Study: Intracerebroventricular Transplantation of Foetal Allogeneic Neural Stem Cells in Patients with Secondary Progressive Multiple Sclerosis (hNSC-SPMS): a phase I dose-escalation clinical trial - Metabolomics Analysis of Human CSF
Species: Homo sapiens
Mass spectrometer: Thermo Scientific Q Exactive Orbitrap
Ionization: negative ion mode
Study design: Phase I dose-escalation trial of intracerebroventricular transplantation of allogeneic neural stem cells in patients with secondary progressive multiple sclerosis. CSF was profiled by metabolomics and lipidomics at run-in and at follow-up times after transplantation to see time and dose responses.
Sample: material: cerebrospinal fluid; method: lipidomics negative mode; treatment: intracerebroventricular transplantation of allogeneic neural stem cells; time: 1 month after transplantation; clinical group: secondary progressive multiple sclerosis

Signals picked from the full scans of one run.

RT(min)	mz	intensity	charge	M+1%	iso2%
3.04	886.1108	3.2e4	-	-	-
3.04	687.1491	2.8e4	-	-	-
3.05	805.1063	1.2e5	1	51	-
3.05	539.0929	1.1e5	1	45	-
3.05	1150.2746	8.5e4	-	-	-
3.05	148.0758	6.3e4	-	-	-
3.05	168.0363	5.7e4	-	-	-
3.05	163.0606	5.4e4	-	-	-
3.05	505.1064	4.8e4	-	-	-
3.05	414.9978	4.5e4	-	-	-
3.05	615.1609	3.6e4	-	-	-
3.05	563.1308	3.2e4	-	-	-
3.05	227.0288	3.0e4	-	-	-
3.05	228.1239	2.7e4	-	-	-
3.06	737.0944	1.2e5	1	35	-
3.06	519.8393	1.1e5	-	-	-
3.06	522.3233	1.0e5	-	-	-
3.06	491.9981	6.9e4	-	-	-
3.06	717.1054	6.2e4	-	-	-
3.06	492.9956	5.4e4	-	-	-
3.06	659.1381	5.3e4	-	-	-
3.06	520.8354	5.2e4	-	-	-
3.06	321.0503	4.7e4	-	-	-
3.06	1208.2481	4.6e4	1	98	-
3.06	681.1506	4.4e4	-	-	-
3.06	617.1264	4.3e4	-	-	-
3.06	159.9747	4.1e4	-	-	-
3.06	521.8302	4.1e4	-	-	-
3.06	884.1143	4.0e4	-	-	-
3.06	524.3264	3.9e4	-	-	-
3.06	321.0628	3.2e4	-	-	-
3.06	236.9768	2.4e4	-	-	-
3.07	831.0833	7.8e4	1	82	52
3.07	1345.2058	6.4e4	-	-	-
3.07	753.1036	6.2e4	1	53	-
3.07	297.2800	3.9e4	-	-	-
3.07	228.2050	3.2e4	-	-	-
3.08	755.1328	9.8e4	1	62	30
3.08	222.6793	9.6e4	-	-	-
3.08	508.0493	4.1e4	-	-	-
3.08	238.6727	3.3e4	-	-	-
3.08	149.1978	3.2e4	-	-	-
3.08	224.1288	2.2e4	-	-	-
3.09	684.1740	1.1e5	-	-	-
3.09	221.1293	3.1e4	-	-	-
3.09	224.1404	2.3e4	-	-	-
3.09	653.1444	2.3e4	-	-	-
3.10	279.1718	1.8e4	-	-	-
3.11	223.3746	1.0e5	-	-	-
3.11	222.6846	3.9e4	-	-	-
3.11	239.4445	3.1e4	-	-	-
3.11	139.0866	2.9e4	-	-	-
3.12	729.1423	1.2e5	1	59	43
3.12	501.0876	2.2e4	-	-	-
3.12	204.1140	2.0e4	-	-	-
3.13	668.1424	7.8e4	-	-	-
3.13	715.1262	2.4e4	-	-	-
3.13	705.0975	2.2e4	-	-	-
3.14	667.1421	1.1e5	-	-	-
3.14	507.0481	9.5e4	-	-	-
3.14	721.1280	7.9e4	1	67	82
3.14	387.0614	4.1e4	-	-	-
3.14	685.1487	2.5e4	-	-	-
3.14	869.1661	2.1e4	-	-	-
3.14	231.1431	1.4e4	-	-	-
3.14	748.1394	1.1e5	1	60	50
3.14	724.1257	5.4e4	-	-	-
3.14	327.0943	5.0e4	-	-	-
3.14	688.1460	2.6e4	1	68	-
3.14	686.1500	2.3e4	-	-	-
3.14	769.1855	1.8e4	-	-	-
3.14	225.1605	1.6e4	-	-	-
3.14	173.0713	1.2e4	-	-	-
3.15	625.1492	6.8e4	1	57	37
3.15	661.1259	3.1e4	-	-	-
3.15	713.0535	2.5e4	-	-	-
3.15	833.1916	2.2e4	1	77	69
3.15	871.1658	1.8e4	-	-	-
3.15	817.2131	1.8e4	-	-	-
3.16	915.6007	4.0e4	1	75	-
3.16	463.0606	3.3e4	-	-	-
3.16	670.1756	2.5e4	-	-	-
3.16	953.1237	2.0e4	-	-	-
3.16	663.1240	1.8e4	-	-	-
3.16	161.0712	1.5e4	-	-	-
3.17	579.0706	1.1e5	1	53	32
3.17	283.1666	9.1e4	1	17	-
3.17	797.1272	1.2e5	-	-	-
3.17	825.1470	7.1e4	1	74	43
3.17	921.1342	3.2e4	1	56	-
3.17	193.0978	2.6e4	-	-	-
3.17	886.1127	2.0e4	-	-	-
3.17	210.1245	1.9e4	-	-	-
3.17	727.1095	1.8e4	-	-	-
3.17	237.1243	1.6e4	-	-	-
3.18	798.1280	9.9e4	-	-	-
3.18	337.3117	9.0e4	1	23	-
3.18	824.1475	8.4e4	-	-	-
3.18	761.1505	4.7e4	1	62	51
3.18	669.1753	3.3e4	-	-	-
3.18	242.0608	1.3e4	-	-	-
3.19	199.1085	1.3e4	-	-	-
3.19	297.1534	1.3e4	-	-	-
3.20	425.3639	3.2e4	-	-	-
3.20	647.1310	1.6e4	-	-	-
3.20	219.1136	1.6e4	-	-	-
3.20	220.1092	1.4e4	-	-	-
3.20	231.0904	1.4e4	-	-	-
3.20	202.0982	1.3e4	-	-	-
3.21	521.1013	5.2e4	-	-	-
3.21	790.1450	5.1e4	1	75	36
3.21	262.1562	1.9e4	-	-	-
3.22	789.1462	5.2e4	-	-	-
3.22	325.3115	2.4e4	-	-	-
3.22	876.1466	1.5e4	1	79	-
3.23	655.0895	4.3e4	1	48	-
3.23	669.1429	2.3e4	-	-	-
3.23	715.0522	1.8e4	-	-	-
3.23	156.9801	1.4e4	-	-	-
3.24	857.0947	7.9e4	1	66	102
3.24	286.1665	3.3e4	-	-	-
3.24	194.1181	1.4e4	-	-	-
3.24	894.2061	3.3e4	1	71	42
3.24	827.1742	2.7e4	1	80	81
3.24	867.1880	2.2e4	1	86	92
3.24	439.3796	2.0e4	-	-	-
3.24	714.0540	1.9e4	-	-	-
3.24	735.0637	1.2e4	-	-	-
3.25	284.1621	2.2e4	-	-	-
3.25	875.1464	1.6e4	-	-	-
3.25	242.1398	1.1e4	-	-	-
3.26	956.1548	4.7e4	-	-	-
3.26	957.1550	4.6e4	1	86	48
3.26	164.0821	4.3e4	-	-	-
3.26	223.1199	1.8e4	-	-	-
3.26	209.0930	1.4e4	-	-	-
3.26	235.1451	1.3e4	-	-	-
3.26	189.1028	1.1e4	-	-	-
3.26	181.0976	4.9e4	-	-	-
3.26	929.1336	2.8e4	1	89	99
3.26	166.0978	1.6e4	-	-	-
3.26	213.1241	1.4e4	-	-	-
3.26	241.1194	1.4e4	-	-	-
3.26	272.1508	1.3e4	-	-	-
3.26	167.0439	1.2e4	-	-	-
3.26	177.0663	1.1e4	-	-	-
3.27	261.1458	1.9e4	-	-	-
3.27	191.0821	1.5e4	-	-	-
3.27	206.0932	1.2e4	-	-	-
3.27	203.0591	1.0e4	-	-	-
3.27	341.2086	9.9e3	-	-	-
3.28	125.0708	1.6e4	-	-	-
3.29	393.9631	1.9e4	-	-	-
3.29	285.0267	1.7e4	-	-	-
3.29	400.9988	1.3e4	-	-	-
3.29	171.0767	9.1e3	-	-	-
3.29	174.0666	8.3e3	-	-	-
3.30	245.1508	9.9e3	-	-	-
3.30	232.1554	9.5e3	-	-	-
3.30	339.3271	6.6e4	1	23	-
3.30	237.9923	3.3e4	-	-	-
3.30	425.0406	1.8e4	-	-	-
3.30	253.1558	1.5e4	-	-	-
3.30	127.0865	1.4e4	-	-	-
3.30	265.1561	1.3e4	-	-	-
3.30	182.0929	1.2e4	-	-	-
3.30	251.1403	1.0e4	-	-	-
3.30	160.0971	9.8e3	-	-	-
3.31	730.1787	4.3e4	-	-	-
3.31	360.0174	2.6e4	-	-	-
3.31	381.0102	1.6e4	-	-	-
3.31	270.1465	1.5e4	-	-	-
3.31	147.0554	1.1e4	-	-	-
3.31	180.0772	1.0e4	-	-	-
3.32	283.0290	9.5e4	1	17	-
3.32	329.0219	3.9e4	-	-	-
3.32	177.9676	2.2e4	-	-	-
3.32	441.0180	1.8e4	-	-	-
3.32	378.9843	1.8e4	-	-	-
3.32	761.5845	1.8e4	-	-	-
3.32	750.1665	1.7e4	-	-	-
3.32	732.1771	1.7e4	-	-	-
3.32	205.0978	1.4e4	-	-	-
3.32	200.1288	1.4e4	-	-	-
3.32	279.1719	1.3e4	-	-	-
3.32	675.1276	1.0e4	-	-	-
3.32	364.9886	1.0e4	-	-	-
3.32	187.0971	1.0e4	-	-	-
3.33	343.0375	1.2e5	1	33	31
3.33	299.0066	5.0e4	-	-	-
3.33	238.9898	3.8e4	-	-	-
3.33	208.1087	1.8e4	-	-	-
3.33	501.0879	1.7e4	-	-	-
3.33	175.0870	1.5e4	-	-	-
3.33	615.1616	1.4e4	-	-	-
3.33	246.1249	1.0e4	-	-	-
3.33	449.0625	1.0e4	-	-	-
3.33	200.1734	8.9e3	-	-	-
3.33	746.1696	1.2e5	1	63	56
3.33	376.9880	2.7e4	-	-	-
3.33	365.0321	2.5e4	-	-	-
3.33	563.1304	1.7e4	-	-	-
3.33	229.9295	1.6e4	-	-	-
3.33	317.9771	1.6e4	-	-	-
3.33	453.3955	1.6e4	-	-	-
3.33	767.2068	1.5e4	-	-	-
3.33	218.9990	1.3e4	-	-	-
3.33	267.1355	1.1e4	-	-	-
3.34	271.9410	2.2e4	-	-	-
3.34	379.0039	2.2e4	-	-	-
3.34	190.9855	1.4e4	-	-	-
3.34	223.1085	1.2e4	-	-	-
3.34	152.0819	1.2e4	-	-	-
3.34	198.1243	1.2e4	-	-	-
3.34	132.0555	1.0e4	-	-	-
3.35	269.0134	3.4e4	-	-	-
3.35	222.9769	3.3e4	-	-	-
3.35	194.9813	2.7e4	-	-	-
3.35	284.9909	1.8e4	-	-	-
3.35	169.0862	1.1e4	-	-	-
3.35	280.1671	1.0e4	-	-	-
3.36	353.3431	3.4e4	-	-	-
3.36	226.1445	2.9e4	-	-	-
3.36	157.0610	2.8e4	-	-	-
3.36	377.9855	2.6e4	-	-	-
3.36	361.0122	2.4e4	-	-	-
3.36	172.9935	1.9e4	-	-	-
3.36	331.0196	1.5e4	-	-	-
3.36	790.5626	1.2e4	-	-	-
3.36	141.0522	1.1e4	-	-	-
3.36	238.1560	1.1e4	-	-	-
3.36	243.0535	1.0e4	-	-	-
3.36	226.1196	1.0e4	-	-	-
3.36	233.1547	8.8e3	-	-	-
3.36	869.1672	2.8e4	1	75	88
3.36	833.1905	2.8e4	1	79	70
3.36	896.1914	1.9e4	-	-	-
3.36	304.9793	1.1e4	-	-	-
3.36	173.0713	9.7e3	-	-	-
3.37	222.6795	3.2e4	-	-	-
3.37	189.0068	2.5e4	-	-	-
3.37	318.9943	2.5e4	-	-	-
3.37	243.9532	1.9e4	-	-	-
3.37	840.5771	1.9e4	-	-	-
3.37	897.1900	1.7e4	1	70	-
3.37	272.1508	1.4e4	-	-	-
3.37	146.0813	1.1e4	-	-	-
3.37	143.9904	1.1e4	-	-	-
3.38	223.3757	4.7e4	-	-	-
3.38	270.2159	1.1e4	-	-	-
3.38	135.0553	1.1e4	-	-	-
3.38	321.0506	1.1e4	-	-	-
3.38	195.0771	9.9e3	-	-	-
3.39	222.6835	3.4e4	-	-	-
3.39	816.5773	1.8e4	-	-	-
3.39	241.1560	1.8e4	-	-	-
3.39	815.1800	1.5e4	-	-	-
3.39	344.9994	4.3e4	-	-	-
3.39	188.0098	2.3e4	-	-	-
3.39	316.9792	1.3e4	-	-	-
3.39	469.0296	1.2e4	-	-	-
3.40	392.9657	1.6e4	-	-	-
3.40	229.1443	1.1e4	-	-	-
3.41	533.3526	4.1e4	-	-	-
3.41	159.0141	2.4e4	-	-	-
3.41	234.1249	1.8e4	-	-	-
3.41	226.1083	1.3e4	-	-	-
3.41	330.9839	1.2e4	-	-	-
3.41	258.9844	1.1e4	-	-	-
3.41	192.1025	1.1e4	-	-	-
3.41	242.1399	1.3e4	-	-	-
3.41	315.0064	1.0e4	-	-	-
3.41	243.0536	9.6e3	-	-	-
3.42	198.0767	1.6e4	-	-	-
3.42	205.1593	1.2e4	-	-	-
3.42	182.1180	9.8e3	-	-	-
3.42	192.0773	9.4e3	-	-	-
3.42	281.1875	7.7e3	-	-	-
3.43	367.3586	6.2e4	1	26	-
3.43	189.9838	1.6e4	-	-	-
3.43	360.9771	1.4e4	-	-	-
3.43	330.0235	1.4e4	-	-	-
3.43	231.0905	1.3e4	-	-	-
3.43	251.1403	1.1e4	-	-	-
3.43	337.2366	2.1e4	-	-	-
3.43	534.3551	1.6e4	-	-	-
3.43	596.1017	1.3e4	-	-	-
3.43	129.0545	1.1e4	-	-	-
3.43	395.0692	9.8e3	-	-	-
3.43	132.0556	9.1e3	-	-	-
3.43	252.1354	8.7e3	-	-	-
3.44	818.5931	6.2e4	1	45	-
3.44	191.9834	2.9e4	-	-	-
3.45	254.9486	1.4e4	-	-	-
3.45	286.2030	1.1e4	-	-	-
3.45	173.0814	9.7e3	-	-	-
3.46	519.3912	3.8e4	-	-	-
3.46	381.3742	2.7e4	-	-	-
3.46	156.1021	1.8e4	-	-	-
3.46	320.9909	1.1e4	-	-	-
3.47	177.9811	1.0e4	-	-	-
3.47	184.0096	9.4e3	-	-	-
3.47	180.1136	8.6e3	-	-	-
3.47	144.1020	8.5e3	-	-	-
3.48	245.1509	1.1e4	-	-	-
3.48	331.0197	9.2e3	-	-	-
3.48	169.0862	9.0e3	-	-	-
3.48	250.1201	7.8e3	-	-	-
3.49	509.3621	5.7e4	1	35	-
3.49	520.3936	1.7e4	-	-	-
3.49	203.0592	9.3e3	-	-	-
3.49	243.1352	9.2e3	-	-	-
3.49	212.1403	8.8e3	-	-	-
3.49	141.0522	8.5e3	-	-	-
3.49	237.0288	2.3e4	-	-	-
3.49	346.0122	1.3e4	-	-	-
3.49	139.0502	9.9e3	-	-	-
3.49	131.0702	9.7e3	-	-	-
3.49	245.1061	8.8e3	-	-	-
3.49	187.0971	8.6e3	-	-	-
3.49	144.8653	8.3e3	-	-	-
3.49	142.0192	7.8e3	-	-	-
3.50	247.0138	1.3e4	-	-	-
3.50	258.9844	1.1e4	-	-	-
3.50	203.9904	8.8e3	-	-	-
3.51	394.9818	1.5e4	-	-	-
3.51	171.0142	1.1e4	-	-	-
3.51	147.0554	9.4e3	-	-	-
3.51	261.0296	8.4e3	-	-	-
3.52	174.0013	2.4e4	-	-	-
3.52	655.5528	1.6e4	-	-	-
3.52	205.9973	1.1e4	-	-	-
3.52	647.1095	8.8e3	-	-	-
3.52	593.3737	3.7e4	1	48	-
3.52	218.0427	1.3e4	-	-	-
3.52	140.0819	1.0e4	-	-	-
3.52	281.1875	9.8e3	-	-	-
3.52	199.0584	7.7e3	-	-	-
3.53	395.3896	1.7e4	-	-	-
3.53	330.0234	8.3e3	-	-	-
3.53	177.0663	7.6e3	-	-	-
3.54	548.4251	1.5e4	-	-	-
3.54	212.9476	1.5e4	-	-	-
3.54	215.0927	9.3e3	-	-	-
3.54	220.0139	8.6e3	-	-	-
3.54	267.1355	8.4e3	-	-	-
3.54	448.0833	8.1e3	-	-	-
3.55	188.9713	1.4e4	-	-	-
3.55	285.2711	9.8e3	-	-	-
3.55	279.0396	9.3e3	-	-	-
3.55	192.8559	1.2e4	-	-	-
3.55	143.0816	1.0e4	-	-	-
3.55	196.1086	9.5e3	-	-	-
3.55	251.1403	9.1e3	-	-	-
3.56	299.2595	9.2e3	-	-	-
3.56	192.1024	9.1e3	-	-	-
3.58	311.0996	9.1e3	-	-	-
3.58	597.1003	7.6e3	-	-	-
3.59	595.1005	2.0e4	-	-	-
3.59	683.5835	1.5e4	-	-	-
3.59	267.1355	8.7e3	-	-	-
3.59	162.0664	8.2e3	-	-	-
3.60	431.0333	9.0e3	-	-	-
3.60	341.2084	8.9e3	-	-	-
3.60	425.2766	8.8e3	-	-	-
3.60	391.3064	7.8e3	-	-	-
3.61	238.1449	1.0e4	-	-	-
3.61	473.2187	1.0e4	-	-	-
3.61	270.2524	9.2e3	-	-	-
3.61	204.1237	7.6e3	-	-	-
3.61	422.1912	1.0e4	-	-	-
3.61	177.9811	1.0e4	-	-	-
3.61	212.9276	8.7e3	-	-	-
3.61	135.0553	7.9e3	-	-	-
3.63	200.1733	8.5e3	-	-	-
3.63	140.0819	8.3e3	-	-	-
3.64	160.0971	1.1e4	-	-	-
3.64	139.0502	9.0e3	-	-	-
3.64	208.9499	2.9e4	-	-	-
3.64	275.0454	9.9e3	-	-	-
3.64	142.0499	7.1e3	-	-	-
3.65	187.1082	9.8e3	-	-	-
3.65	240.1608	9.2e3	-	-	-
3.66	617.4830	5.5e4	1	51	19
3.66	171.1132	3.1e4	-	-	-
3.66	605.4466	1.6e4	-	-	-
3.66	222.6837	1.2e4	-	-	-
3.67	655.5527	2.7e4	1	39	-
3.67	703.5431	1.3e4	-	-	-
3.67	779.5726	1.1e4	-	-	-
3.67	145.0860	9.4e3	-	-	-
3.67	154.9328	8.8e3	-	-	-
3.67	171.0657	8.5e3	-	-	-
3.68	198.1244	9.6e3	-	-	-
3.68	779.5177	1.0e4	-	-	-
3.68	175.1332	8.3e3	-	-	-
3.68	164.9628	7.9e3	-	-	-
3.69	701.5420	6.0e4	-	-	-
3.69	782.5473	1.4e4	1	76	-
3.69	755.5281	1.4e4	-	-	-
